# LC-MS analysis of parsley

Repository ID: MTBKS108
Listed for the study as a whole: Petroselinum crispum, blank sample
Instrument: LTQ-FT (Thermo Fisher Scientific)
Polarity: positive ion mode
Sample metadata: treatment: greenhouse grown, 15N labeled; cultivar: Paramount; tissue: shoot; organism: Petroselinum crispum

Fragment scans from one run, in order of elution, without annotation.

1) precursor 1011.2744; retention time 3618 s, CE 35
strong (over 15%) at m/z 992.6396, 580.9884, 395.0338, 493.0934, 677.4045, 541.3798, 725.2882, 741.4591, 766.3677, 845.0231, 967.0513, 996.3062, 625.0685.
weak (up to 15%) at m/z 703.1667, 559.1177, 767.1331, 670.0763.

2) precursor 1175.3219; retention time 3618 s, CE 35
strong (over 15%) at m/z 1010.1685, 1158.5721, 1140.2834, 1157.9312, 466.2318, 1130.4756.

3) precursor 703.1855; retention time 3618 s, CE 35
strong (over 15%) at m/z 685.4774, 492.0062, 455.1525, 491.0779, 643.8618, 650.5799, 686.4035, 680.8071, 486.0455, 678.7198, 641.2670, 563.3393, 499.1200, 542.1934, 571.7815, 596.6845, 534.4242, 622.3123, 396.3375.
weak (up to 15%) at m/z 482.3586, 473.8463, 634.3998, 301.9753, 399.4144, 629.2382, 537.2375, 645.6240, 423.3474, 533.5116, 501.4740, 623.4304, 367.1155, 498.1192, 393.3361, 447.1464, 387.0299.

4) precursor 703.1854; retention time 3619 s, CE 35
strong (over 15%) at m/z 685.4039, 492.0772, 491.1041, 542.2512, 395.2307, 550.4735, 650.0534, 659.2410, 683.8016, 688.4188, 539.2818, 249.2754, 630.4194, 640.0793, 686.2934, 552.1794, 443.3950, 657.0266, 618.0600, 455.3168, 557.1378, 396.3516, 201.2545, 238.0558, 546.1548, 622.1108, 438.1048, 517.2819, 456.3105, 429.2393, 641.7635, 667.6447.
weak (up to 15%) at m/z 645.6022, 495.7332, 703.1934, 425.3029.

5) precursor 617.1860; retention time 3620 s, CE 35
strong (over 15%) at m/z 599.2838.
weak (up to 15%) at m/z 405.1449, 237.0101, 550.6236, 534.4672, 555.3560, 526.5867, 581.2671.

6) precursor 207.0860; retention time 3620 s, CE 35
strong (over 15%) at m/z 188.9641, 151.0585, 132.9641, 145.0791, 89.0005, 128.9872, 146.8951, 176.1079.
weak (up to 15%) at m/z 179.1145, 111.0182, 161.0691, 177.0158, 165.0573, 192.1187, 149.0929, 175.0043.

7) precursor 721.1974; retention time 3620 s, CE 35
strong (over 15%) at m/z 271.1496, 519.2690, 558.4042, 703.2873, 587.4797, 676.8659, 575.4934, 434.2188, 626.1058.
weak (up to 15%) at m/z 573.0593, 716.9240, 675.1385, 453.4376, 559.5001, 601.0569, 702.3033, 541.3539, 688.4389, 459.1638, 634.5992, 646.2569, 413.3261, 633.3325, 489.7070, 631.5062, 552.9492, 379.3121, 557.1080, 630.5577, 545.6230, 304.7887, 455.4081, 589.1337, 439.2020, 522.9976, 389.1057.

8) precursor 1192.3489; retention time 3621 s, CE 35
strong (over 15%) at m/z 1007.9165, 990.6318, 1105.0676, 1153.6959, 637.3207, 1029.1373, 1157.6262, 945.0555, 1131.2058, 1094.5300, 967.2727, 715.3761.

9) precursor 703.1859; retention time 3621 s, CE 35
strong (over 15%) at m/z 490.9667, 685.0823, 454.8816.
weak (up to 15%) at m/z 395.0645, 472.9810, 659.0673, 523.0633, 549.2294, 327.2222, 541.0424, 346.9759, 440.9622, 671.0692, 667.4269, 437.0565, 590.3420, 686.1302, 459.3397, 585.1710, 246.9125, 337.3244.

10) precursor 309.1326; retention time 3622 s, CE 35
strong (over 15%) at m/z 213.1349, 203.1352, 291.0719.
weak (up to 15%) at m/z 263.1394, 217.0209, 245.0091, 227.1649, 229.0807, 147.0291, 273.1697, 199.1089.

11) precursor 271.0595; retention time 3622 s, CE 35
strong (over 15%) at m/z 240.2885, 253.0961, 203.0629, 254.2772, 152.9416, 224.9159.
weak (up to 15%) at m/z 229.1785, 252.1859, 243.1415, 211.0719, 119.0252, 193.1780, 239.1681.

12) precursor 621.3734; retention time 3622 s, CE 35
strong (over 15%) at m/z 603.3203, 467.1115, 577.3094, 419.2049, 587.3450, 431.2723, 449.1414, 585.1570, 559.2035, 593.2789, 295.1899, 455.2059, 567.1884.
weak (up to 15%) at m/z 395.0430, 393.3221, 543.4456, 437.2335, 588.1624, 578.3152, 405.3984, 541.6476, 579.2674, 403.4021, 377.2508, 539.1124, 236.7308, 193.1429, 531.4064, 513.3931, 575.5063, 561.1712, 387.3424, 515.2604, 544.3099, 358.2230, 592.2997.

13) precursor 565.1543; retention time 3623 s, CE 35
strong (over 15%) at m/z 271.0431, 433.1167.
weak (up to 15%) at m/z 547.0600, 403.0317.

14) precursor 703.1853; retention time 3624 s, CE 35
strong (over 15%) at m/z 491.0996, 685.0816, 671.0527, 455.0445.
weak (up to 15%) at m/z 328.7922, 644.5494, 511.2476, 667.2203, 659.1800, 526.1857, 686.4960, 649.9374, 540.6384, 639.0652, 227.2257, 398.1379, 265.1244, 522.8538, 488.0511, 395.2110, 641.4436, 230.8152, 473.1177, 209.2193, 349.2549, 630.6304, 541.3319, 579.2344, 437.0889.

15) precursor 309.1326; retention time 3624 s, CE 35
strong (over 15%) at m/z 213.0987, 203.0430, 291.1920.
weak (up to 15%) at m/z 146.9400, 273.1082, 263.0754, 199.0862, 229.1761, 244.9264, 127.0056, 217.1036, 118.9830, 255.0353.

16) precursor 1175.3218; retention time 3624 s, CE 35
strong (over 15%) at m/z 844.1956, 974.0227, 1045.6869, 807.3778, 993.7678.

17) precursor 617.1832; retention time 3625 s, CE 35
strong (over 15%) at m/z 599.2399.
weak (up to 15%) at m/z 581.1901, 455.1248, 405.3505.

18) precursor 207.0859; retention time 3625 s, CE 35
strong (over 15%) at m/z 189.0029, 150.9826, 132.9919, 145.0379, 146.9104, 128.9441, 88.9464.
weak (up to 15%) at m/z 176.1144, 179.0400, 177.1553, 108.9742, 110.9706, 165.0260, 68.9650.

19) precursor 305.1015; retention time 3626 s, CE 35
strong (over 15%) at m/z 202.9971.

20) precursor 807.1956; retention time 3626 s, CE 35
strong (over 15%) at m/z 595.0248, 789.0953, 395.1286, 692.7070, 577.1125, 519.2383, 763.5706, 345.3523, 270.9782, 419.2770, 541.1074, 491.0540.
weak (up to 15%) at m/z 489.4215, 645.2162, 558.4370, 362.7810, 583.3754, 725.6310, 633.2577, 443.1163, 771.0464, 520.1461, 772.8503, 760.8223, 540.3888, 547.3597, 581.4227, 433.2044, 285.9548, 627.0344, 401.3637, 630.4465, 389.4178, 787.4581, 752.6448, 596.2950.

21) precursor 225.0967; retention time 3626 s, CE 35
strong (over 15%) at m/z 207.0598, 209.1309, 179.1147, 183.9278, 197.0441.
weak (up to 15%) at m/z 208.1225, 189.0586, 165.0198, 183.0109, 104.9256, 147.0987, 194.9881, 167.0720.

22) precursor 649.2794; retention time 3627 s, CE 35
strong (over 15%) at m/z 617.3166.
weak (up to 15%) at m/z 616.7037, 525.0770.

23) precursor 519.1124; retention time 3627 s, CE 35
strong (over 15%) at m/z 271.0292, 433.0376.
weak (up to 15%) at m/z 501.2576.

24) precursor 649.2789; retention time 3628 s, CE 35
strong (over 15%) at m/z 617.2055.
weak (up to 15%) at m/z 525.1149.

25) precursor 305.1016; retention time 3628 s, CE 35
strong (over 15%) at m/z 202.9804.

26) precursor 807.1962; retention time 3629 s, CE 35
strong (over 15%) at m/z 595.1294, 788.3339, 613.8792, 559.2924, 577.0455, 640.4571, 762.6967, 766.2792, 756.5559, 789.4075, 271.1540, 338.9555, 519.0601, 311.0535, 644.4802, 734.9127.
weak (up to 15%) at m/z 540.9099, 419.4780, 394.9578, 389.1199, 770.9521, 685.0187, 751.2381, 622.2768, 365.3066, 300.8181, 623.1633, 589.9213, 427.1734, 665.2980, 620.6274, 752.6266, 411.0873, 734.2131, 625.1559, 654.5817.

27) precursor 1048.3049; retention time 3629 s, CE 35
strong (over 15%) at m/z 887.3098, 1031.6094, 1030.2653, 926.3820, 850.5576, 1013.4882, 956.7808, 724.3063, 951.5543.
weak (up to 15%) at m/z 608.3031, 783.4235, 692.1102, 858.5699, 815.2473, 822.7507, 765.6750, 469.2368, 671.7306, 574.6583.

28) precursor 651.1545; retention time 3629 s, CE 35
strong (over 15%) at m/z 272.0377, 271.0921, 520.1376, 619.0959, 519.0905.
weak (up to 15%) at m/z 620.2778, 566.1129, 434.1277, 476.1293, 433.2803, 404.1844.

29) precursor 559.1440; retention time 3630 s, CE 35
strong (over 15%) at m/z 477.9649, 541.2966, 540.3755, 346.9483, 311.0406, 395.0751, 550.1257, 307.0942, 493.8044, 470.9531, 298.7982.
weak (up to 15%) at m/z 399.2221, 532.5181, 239.1979, 294.7376, 328.8661, 231.0659, 512.7751, 525.4760, 499.3381, 506.2392, 453.3459, 455.1570, 473.0633, 434.4890, 412.3367, 495.1798, 515.4492, 358.3248, 528.1247, 333.1260, 353.1021, 427.6802, 338.1991, 271.2226, 355.3521.

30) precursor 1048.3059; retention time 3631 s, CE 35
strong (over 15%) at m/z 886.9203, 1031.8192, 847.9368, 1030.8933, 987.0293, 756.7856, 578.3336, 519.2682, 292.9088, 868.9918, 315.1528.
weak (up to 15%) at m/z 850.2783, 664.5616, 803.1239.

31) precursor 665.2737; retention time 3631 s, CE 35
strong (over 15%) at m/z 633.1375, 541.2091, 535.1801, 647.2425, 589.3238, 511.2648.
weak (up to 15%) at m/z 499.1515, 615.1689, 540.5756, 327.2418, 359.0463, 305.2404, 509.3370, 525.2570, 467.1685.

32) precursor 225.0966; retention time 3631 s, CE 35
strong (over 15%) at m/z 207.0023, 209.0805, 179.1301, 197.0883, 183.9799.
weak (up to 15%) at m/z 165.0643, 189.1456, 208.1550, 177.0834, 182.9994, 146.9811, 127.0030, 123.0738, 195.1347, 193.0573, 151.0782, 149.0338.

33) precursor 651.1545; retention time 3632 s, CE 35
strong (over 15%) at m/z 271.0178, 618.1589, 519.1407.
weak (up to 15%) at m/z 619.2631, 565.0677, 433.2372.

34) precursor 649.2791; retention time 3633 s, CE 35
strong (over 15%) at m/z 618.2082, 617.1687.
weak (up to 15%) at m/z 526.1161, 600.1520.

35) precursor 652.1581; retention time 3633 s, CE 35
strong (over 15%) at m/z 271.0537, 272.0902, 520.2071, 619.1611, 519.2291, 620.2371.
weak (up to 15%) at m/z 566.0039, 434.0315.

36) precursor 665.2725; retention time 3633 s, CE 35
strong (over 15%) at m/z 633.3194, 535.3015, 541.1344, 647.2782, 589.2535, 511.2372, 632.6797.
weak (up to 15%) at m/z 615.1478, 387.1960, 327.1270, 499.1410, 305.0742, 467.1826, 517.2248, 358.9968, 534.5039, 540.5159, 509.2906, 331.1693, 459.1200.

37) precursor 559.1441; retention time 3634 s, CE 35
strong (over 15%) at m/z 541.0818, 478.3182, 293.0672, 311.1097, 541.7276, 514.9169, 471.0908, 477.5692, 366.2678, 395.1895, 411.3076.
weak (up to 15%) at m/z 315.1450, 540.0573, 357.3645, 327.2905, 383.1951, 550.1174, 498.5339, 499.3448, 424.3598, 503.4212, 492.3474, 513.4866, 512.5638, 265.7335, 329.1471, 430.3465, 377.1501, 241.2777, 441.4369, 508.4654, 350.7477, 496.1813, 321.3218, 285.3238, 500.6082.

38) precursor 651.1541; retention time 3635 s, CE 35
strong (over 15%) at m/z 271.0791, 618.2197, 519.1136, 619.2332.
weak (up to 15%) at m/z 617.6000, 565.0960, 526.2101, 433.1126.

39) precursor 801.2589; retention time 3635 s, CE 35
strong (over 15%) at m/z 301.0573, 783.1487, 271.1667.
weak (up to 15%) at m/z 757.5394, 403.0373, 651.1494, 669.2682, 754.4910, 507.0236, 535.8724, 361.3373, 421.2668, 625.1027, 627.3080, 638.5473, 668.2199.

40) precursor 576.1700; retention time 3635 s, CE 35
strong (over 15%) at m/z 394.9842, 558.2413, 557.4352, 559.3850.
weak (up to 15%) at m/z 541.1049, 236.8553, 197.0195, 487.3561, 554.0606, 255.1848, 385.6577, 482.1193.
